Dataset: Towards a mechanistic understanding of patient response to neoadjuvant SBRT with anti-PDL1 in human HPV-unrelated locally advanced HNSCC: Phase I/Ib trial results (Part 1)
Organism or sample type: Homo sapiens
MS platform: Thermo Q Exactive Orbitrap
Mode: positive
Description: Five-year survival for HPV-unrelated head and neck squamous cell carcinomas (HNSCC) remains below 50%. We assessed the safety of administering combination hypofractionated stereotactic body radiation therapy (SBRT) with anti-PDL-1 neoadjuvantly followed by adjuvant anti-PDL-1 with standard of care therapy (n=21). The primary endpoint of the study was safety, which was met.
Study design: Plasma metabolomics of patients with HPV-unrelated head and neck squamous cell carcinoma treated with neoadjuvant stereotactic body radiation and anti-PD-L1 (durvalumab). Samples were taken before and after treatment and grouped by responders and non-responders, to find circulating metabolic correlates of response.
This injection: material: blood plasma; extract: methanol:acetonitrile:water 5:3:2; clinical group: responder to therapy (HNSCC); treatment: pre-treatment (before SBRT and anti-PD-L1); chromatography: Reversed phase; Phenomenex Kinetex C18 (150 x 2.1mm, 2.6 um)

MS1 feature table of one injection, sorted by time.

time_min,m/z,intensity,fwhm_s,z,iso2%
1.97,510.392,3.1e4,3,-,-
1.97,177.091,1.1e5,3,-,-
1.97,237.148,3.2e4,3,-,-
1.98,275.185,3.1e5,3,1,-
1.98,749.588,2.2e5,9,-,-
1.98,125.000,1.3e5,6,-,-
1.98,426.306,9.6e4,3,-,-
1.98,205.122,7.6e4,5,-,-
1.98,792.589,6.9e4,7,-,-
1.98,181.086,5.0e4,3,-,-
1.98,405.282,4.9e4,3,-,-
1.98,336.277,3.7e4,4,-,-
1.98,724.526,3.5e4,5,-,-
1.98,320.243,3.3e4,2,-,-
1.99,756.553,2.6e5,9,1,-
1.99,780.551,2.4e5,9,1,-
1.99,834.599,2.2e5,8,1,28
1.99,502.292,2.0e5,7,-,-
1.99,356.279,1.8e5,2,1,-
1.99,193.122,1.4e5,3,-,-
1.99,569.256,1.3e5,3,1,-
1.99,499.348,1.3e5,7,-,-
1.99,794.604,1.0e5,8,-,-
1.99,368.279,9.9e4,2,-,-
1.99,214.180,9.8e4,2,-,-
1.99,82.639,9.7e4,2,-,-
1.99,322.186,9.6e4,3,-,-
1.99,277.128,9.3e4,2,-,-
1.99,812.670,8.8e4,6,-,-
1.99,342.278,8.3e4,6,2,-
1.99,217.122,7.8e4,3,-,-
1.99,767.577,7.3e4,7,-,-
1.99,594.311,6.3e4,2,-,-
1.99,209.154,5.9e4,5,-,-
1.99,89.069,5.4e4,7,-,-
1.99,344.288,5.4e4,2,-,-
1.99,197.165,5.1e4,2,-,-
1.99,338.341,4.1e4,5,-,-
1.99,754.536,3.8e4,4,-,-
1.99,769.591,3.7e4,5,-,-
1.99,190.050,3.3e4,4,-,-
1.99,673.527,3.3e4,1,-,-
1.99,277.201,3.1e4,3,-,-
1.99,215.164,2.7e4,4,-,-
1.99,547.274,3.2e5,3,1,-
1.99,331.247,2.2e5,3,1,-
1.99,295.226,1.9e5,3,-,-
1.99,146.980,1.7e5,10,-,-
1.99,105.043,1.4e5,8,-,-
1.99,352.291,1.3e5,7,-,-
1.99,83.041,1.2e5,2,-,-
1.99,227.164,1.1e5,3,-,-
1.99,156.138,9.0e4,3,-,-
1.99,478.329,8.4e4,2,-,-
1.99,203.091,5.8e4,2,-,-
1.99,157.050,4.4e4,2,-,-
1.99,249.148,3.8e4,4,-,-
1.99,185.117,3.8e4,3,-,-
1.99,616.426,3.0e4,2,-,-
1.99,201.148,2.8e4,2,-,-
2.00,82.639,1.0e5,5,-,-
2.00,83.487,1.0e5,2,-,-
2.00,503.295,5.2e4,4,-,-
2.01,356.795,2.2e4,2,-,-
2.01,429.248,3.7e5,2,1,-
2.01,732.553,3.4e5,9,-,-
2.01,526.292,3.4e5,2,1,-
2.01,230.248,2.7e5,3,1,-
2.01,766.573,1.7e5,9,-,-
2.01,254.248,1.7e5,4,-,-
2.01,772.584,1.6e5,7,-,-
2.01,181.122,1.5e5,7,-,-
2.01,344.279,1.3e5,3,-,-
2.01,763.595,1.2e5,8,-,-
2.01,768.588,1.2e5,6,-,-
2.01,342.277,1.1e5,1,-,-
2.01,163.112,1.1e5,3,-,-
2.01,796.583,1.0e5,7,1,-
2.01,627.298,8.4e4,2,-,-
2.01,360.253,6.8e4,2,-,-
2.01,296.230,6.7e4,1,-,-
2.01,228.268,6.6e4,1,-,-
2.01,485.214,6.3e4,2,-,-
2.01,534.295,6.2e4,2,-,-
2.01,403.233,5.9e4,2,-,-
2.01,742.573,5.8e4,6,1,-
2.01,353.229,5.8e4,2,-,-
2.01,352.792,5.6e4,6,-,-
2.01,484.348,5.6e4,2,-,-
2.01,828.545,5.6e4,1,-,-
2.01,572.400,5.5e4,2,-,-
2.01,434.303,5.5e4,1,-,-
2.01,795.608,5.5e4,2,-,-
2.01,813.613,5.2e4,5,-,-
2.01,420.259,4.7e4,2,-,-
2.01,423.288,3.9e4,1,-,-
2.01,245.138,3.8e4,2,-,-
2.01,830.565,3.7e4,4,-,-
2.01,746.603,3.4e4,3,-,-
2.01,528.374,3.2e4,2,-,-
2.01,593.157,3.0e4,3,-,-
2.01,136.022,2.9e4,4,-,-
2.01,207.174,2.8e4,2,-,-
2.01,777.609,2.7e4,2,-,-
2.01,277.216,2.6e4,2,-,-
2.01,707.540,2.5e4,1,-,-
2.01,771.570,2.3e4,3,-,-
2.01,647.511,2.3e4,2,-,-
2.01,256.263,2.3e4,2,-,-
2.01,241.074,2.1e4,2,-,-
2.01,170.081,2.0e4,2,-,-
2.02,622.343,2.3e5,2,1,-
2.02,319.226,9.1e4,2,-,-
2.02,454.292,7.3e4,2,-,-
2.02,801.618,5.5e4,2,-,-
2.02,163.075,5.4e4,2,-,-
2.02,483.363,3.0e4,2,-,-
2.02,223.169,2.9e4,3,-,-
2.02,83.076,2.3e4,2,-,-
2.02,794.567,2.0e4,2,-,-
2.02,769.557,1.3e4,10,-,-
2.03,747.571,3.3e4,2,-,-
2.03,575.305,3.1e5,2,1,6
2.03,228.196,2.6e5,4,1,-
2.03,597.287,1.4e5,1,-,-
2.03,620.363,9.1e4,1,-,-
2.03,264.090,8.2e4,4,-,-
2.03,225.060,7.8e4,6,-,-
2.03,191.164,7.5e4,3,-,-
2.03,233.111,3.2e4,1,-,-
2.03,157.122,2.6e4,5,-,-
2.03,394.295,2.4e4,1,-,-
2.03,815.693,1.8e4,4,-,-
2.05,750.390,9.5e3,3,-,-
2.06,84.058,2.8e5,4,-,-
2.06,168.089,9.9e4,4,-,-
2.06,370.295,6.0e4,4,-,-
2.06,256.154,3.8e4,2,-,-
2.06,414.300,3.8e4,4,-,-
2.06,83.487,3.3e4,2,-,-
2.06,302.305,3.2e4,2,-,-
2.06,231.138,2.1e4,2,-,-
2.06,467.348,1.8e4,3,-,-
2.06,130.533,1.7e4,2,-,-
2.06,250.178,1.4e4,3,-,-
2.06,189.148,1.3e4,3,-,-
2.06,131.053,1.0e4,3,-,-
2.06,279.093,1.9e5,3,1,-
2.06,450.321,1.9e5,4,1,-
2.06,232.154,1.7e5,3,1,-
2.06,269.258,1.6e5,5,1,-
2.06,216.131,9.9e4,3,-,-
2.06,432.310,9.2e4,4,1,-
2.06,237.109,7.9e4,4,-,-
2.06,268.263,6.0e4,4,1,37
2.06,197.117,5.8e4,3,-,-
2.06,478.292,5.0e4,4,-,-
2.06,251.128,4.9e4,3,-,-
2.06,177.164,3.9e4,4,-,-
2.06,109.065,3.4e4,5,-,-
2.06,192.138,3.3e4,3,-,-
2.06,122.097,2.9e4,4,-,-
2.06,195.174,2.7e4,4,-,-
2.06,598.291,2.4e4,4,-,-
2.06,253.083,2.2e4,1,-,-
2.06,207.138,2.0e4,3,-,-
2.06,260.186,1.9e4,3,-,-
2.06,233.079,1.8e4,3,-,-
2.06,129.139,1.6e4,5,-,-
2.06,135.117,1.4e4,3,-,-
2.06,608.742,1.4e4,4,-,-
2.06,255.159,1.3e4,3,-,-
2.06,226.180,1.1e4,4,-,-
2.06,797.527,9.3e3,2,-,-
2.06,327.271,8.9e3,8,-,-
2.06,141.091,8.5e3,4,-,-
2.07,69.071,9.7e3,4,-,-
2.07,650.374,1.7e5,3,1,7
2.07,678.405,6.2e4,3,1,-
2.07,615.337,3.5e4,4,1,-
2.07,633.348,3.2e4,3,1,-
2.07,170.154,2.0e4,3,-,-
2.07,156.042,1.9e4,4,-,-
2.07,255.206,1.5e4,3,-,-
2.07,329.316,1.3e4,4,-,-
2.07,87.056,1.3e4,2,-,-
2.07,472.303,1.3e4,3,-,-
2.07,85.061,1.2e4,3,-,-
2.07,746.604,1.1e4,4,-,-
2.07,134.060,1.1e4,3,-,-
2.07,396.311,1.0e4,2,-,-
2.07,124.076,1.0e4,3,-,-
2.07,656.225,9.3e3,2,-,-
2.07,369.351,9.0e3,2,-,-
2.07,219.138,8.8e3,6,-,-
2.07,791.567,6.9e3,2,-,-
2.08,655.329,7.1e4,3,1,-
2.08,177.091,4.1e4,3,-,-
2.08,311.185,3.1e4,2,-,-
2.08,270.315,1.8e4,3,-,-
2.08,331.002,1.3e4,2,-,-
2.08,342.779,1.3e4,2,-,-
2.08,225.148,1.1e4,4,-,-
2.08,151.075,1.1e4,3,-,-
2.08,814.628,9.8e3,8,-,-
2.09,329.005,4.9e4,2,-,-
2.09,327.008,4.7e4,2,-,-
2.09,778.420,2.8e4,2,1,-
2.09,761.394,1.6e4,2,-,-
2.09,364.357,6.7e3,4,-,-
2.09,502.292,9.9e4,4,-,-
2.09,305.222,3.5e4,3,-,-
2.09,404.124,3.2e4,2,-,-
2.09,283.238,3.1e4,3,-,-
2.09,387.193,3.0e4,3,-,-
2.09,282.279,2.7e4,6,-,-
2.09,354.318,1.5e4,4,-,-
2.09,748.528,1.1e4,4,-,-
2.09,246.134,1.0e4,2,-,-
2.09,742.537,8.5e3,5,-,-
2.09,153.139,8.3e3,5,-,-
2.09,120.081,7.3e3,7,-,-
2.09,241.105,6.5e3,2,-,-
2.10,177.054,2.9e4,2,-,-
2.10,108.081,2.1e4,4,-,-
2.10,194.154,1.1e4,3,-,-
2.10,223.096,1.0e4,2,-,-
2.10,183.174,6.2e3,7,-,-
2.11,460.269,1.2e5,4,1,-
2.11,85.040,3.6e4,2,-,-
2.11,295.190,2.9e4,3,-,-
2.11,249.206,6.8e3,2,-,-
2.11,103.132,6.3e3,3,-,-
2.11,174.149,6.2e3,4,-,-
2.12,432.238,1.0e5,3,1,-
2.12,304.299,6.8e4,3,1,-
2.12,225.196,4.5e4,7,-,-
2.12,372.310,2.0e4,2,-,-
2.12,661.379,9.8e3,2,-,-
2.12,836.463,8.8e3,2,-,-
2.13,172.169,2.3e4,3,-,-
2.13,806.452,1.9e4,4,1,-
2.13,811.407,1.3e4,2,-,-
2.13,706.436,1.1e4,3,-,-
2.13,789.425,7.4e3,2,-,-
2.14,415.211,3.6e5,5,1,4
2.14,197.165,2.5e5,3,1,-
2.14,437.193,4.1e4,5,1,-
2.14,119.086,3.3e4,5,-,-
2.14,585.270,2.8e4,3,-,-
2.14,683.360,2.4e4,2,1,-
2.14,281.138,1.9e4,5,-,-
2.14,453.167,1.8e4,6,-,-
2.14,184.169,1.5e4,3,-,-
2.14,258.279,1.5e4,4,-,-
2.14,213.196,1.1e4,3,-,-
2.14,299.149,1.0e4,5,-,-
2.14,122.925,9.9e3,4,-,-
2.14,201.185,9.3e3,4,-,-
2.14,226.199,6.9e3,3,-,-
2.14,134.060,6.6e3,8,-,-
2.14,119.090,5.6e3,6,-,-
2.17,256.299,1.9e5,2,1,-
2.17,212.201,1.5e5,3,1,-
2.17,418.243,9.2e4,3,1,-
2.17,401.216,4.9e4,2,-,-
2.17,423.198,3.6e4,2,-,-
2.17,623.341,2.7e4,3,1,-
2.17,864.493,2.2e4,1,-,-
2.17,869.448,1.6e4,2,-,-
2.17,398.326,1.4e4,3,-,-
2.17,296.294,1.3e4,5,-,-
2.17,448.342,1.2e4,2,-,-
2.17,520.508,9.9e3,5,-,-
2.17,797.527,6.5e3,3,-,-
2.17,798.537,6.2e3,4,-,-
2.17,640.368,5.5e3,2,-,-
2.17,793.554,4.8e3,5,-,-
2.18,307.188,8.8e3,2,-,-
2.19,424.342,6.9e4,4,1,-
2.19,302.232,1.7e4,3,-,-
2.19,170.096,7.8e3,7,-,-
2.20,298.347,8.6e3,3,-,-
2.20,83.487,6.7e3,3,-,-
2.20,279.206,1.6e4,2,-,-
2.21,195.101,1.7e4,2,-,-
2.21,111.117,9.9e3,3,-,-
2.21,158.081,5.6e3,5,-,-
2.21,81.018,5.4e3,6,-,-
2.22,281.165,5.0e4,3,1,-
2.22,357.278,1.1e4,2,-,-
2.23,604.332,4.5e4,3,1,-
2.23,609.287,2.9e4,3,1,-
2.23,632.364,9.9e3,2,-,-
2.26,429.248,2.7e5,2,1,-
2.26,474.306,1.8e5,2,1,-
2.26,467.204,6.1e4,2,1,-
2.26,795.572,6.6e3,5,-,-
2.26,171.138,6.0e3,4,-,-
2.26,122.925,1.1e4,5,-,-
2.26,146.060,7.7e3,3,-,-
2.26,100.113,7.2e3,11,-,-
2.26,153.139,6.5e3,4,-,-
2.27,332.331,4.0e4,3,-,-
2.27,82.638,1.9e4,4,-,-
2.27,131.053,9.4e3,3,-,-
2.27,101.048,9.0e3,4,-,-
2.27,83.037,7.6e3,4,-,-
2.27,186.131,6.5e3,2,-,-
2.28,267.172,6.1e4,2,-,-
2.28,140.011,1.2e4,3,-,-
2.28,98.985,1.2e4,2,-,-
2.28,447.117,1.1e4,10,-,-
2.28,119.082,8.6e3,7,-,-
2.28,374.098,8.6e3,10,-,-
2.28,135.003,7.7e3,5,-,-
2.28,115.076,7.6e3,8,-,-
2.28,196.091,6.0e3,4,-,-
2.28,235.169,2.0e4,3,-,-
2.29,158.081,6.2e3,3,-,-
2.31,241.074,1.2e4,9,-,-
2.31,465.128,9.7e3,6,-,-
2.31,160.080,8.6e3,8,-,-
2.31,118.065,8.3e3,4,-,-
2.31,67.030,6.8e3,2,-,-
2.31,637.318,2.0e5,2,1,-
2.31,632.363,1.9e5,2,1,-
2.31,400.342,6.4e4,3,1,-
2.31,660.394,4.2e4,1,-,-
2.31,253.227,3.3e4,5,-,-
2.31,83.082,1.8e4,9,-,-
2.31,200.201,1.7e4,4,-,-
2.31,163.075,1.1e4,3,-,-
2.31,227.154,7.3e3,7,-,-
2.32,113.060,5.6e4,3,-,-
2.32,83.486,1.9e4,2,-,-
2.32,367.376,1.9e4,3,-,-
2.32,119.082,1.3e4,10,-,-
2.32,232.985,1.1e4,7,-,-
2.32,391.284,1.1e4,6,-,-
2.32,794.565,1.0e4,9,-,-
2.32,269.107,9.6e3,19,-,-
2.32,130.097,8.9e3,3,-,-
2.32,570.786,8.9e3,3,-,-
2.32,91.051,8.1e3,3,-,-
2.32,85.062,7.7e3,2,-,-
2.32,189.077,7.7e3,10,-,-
2.33,298.082,1.3e4,11,-,-
2.33,228.232,9.0e3,15,-,-
2.33,167.081,8.7e3,6,-,-
2.33,166.086,7.5e3,6,-,-
2.33,69.071,6.4e3,7,-,-
2.33,101.043,5.9e4,32,-,-
2.33,146.081,1.3e4,40,-,-
2.33,611.167,1.2e4,18,-,-
2.33,234.098,8.3e3,4,-,-
2.33,154.050,7.5e3,3,-,-
2.33,207.033,5.7e3,5,-,-
2.34,426.357,8.6e4,3,1,-
2.34,366.373,6.1e4,4,-,-
2.34,169.072,9.2e3,5,-,-
2.34,100.113,8.7e3,3,-,-
2.35,149.023,9.8e4,2,-,-
2.35,279.159,9.5e4,2,-,-
2.35,340.357,7.0e4,5,1,-
2.35,113.060,4.6e4,2,-,-
2.35,205.086,2.3e4,2,-,-
2.35,326.378,2.2e4,3,-,-
2.35,190.050,1.7e4,3,-,-
2.35,272.258,1.6e4,5,-,-
2.35,145.097,1.3e4,20,-,-
2.35,86.084,1.0e4,6,-,-
2.35,132.085,8.5e3,6,-,-
2.35,121.051,8.4e3,5,-,-
2.35,224.067,8.3e3,7,-,-
2.35,356.070,8.1e3,4,-,-
2.35,180.113,6.9e3,6,-,-
2.35,284.331,1.5e4,5,-,-
2.35,112.095,7.7e3,2,-,-
2.35,158.081,6.2e3,3,-,-
2.37,120.056,1.1e5,11,-,-
2.37,136.076,1.1e4,6,-,-
2.37,109.059,7.4e3,3,-,-
2.37,595.135,7.2e3,4,-,-
2.38,271.227,1.4e4,24,-,-
2.38,196.091,8.8e3,4,-,-
2.38,156.102,7.6e3,5,-,-
2.38,151.069,7.5e3,5,-,-
2.38,83.487,1.9e4,2,-,-
2.38,73.077,1.5e4,13,-,-
2.38,111.067,1.2e4,9,-,-
2.38,125.059,7.8e3,7,-,-
2.38,99.044,7.2e3,6,-,-
2.38,113.091,7.1e3,7,-,-
2.38,112.059,5.8e3,2,-,-
2.39,83.082,2.3e4,3,-,-
2.39,82.639,1.9e4,5,-,-
2.39,90.092,1.2e4,29,-,-
2.39,72.058,1.1e4,3,-,-
2.39,794.603,9.1e3,3,-,-
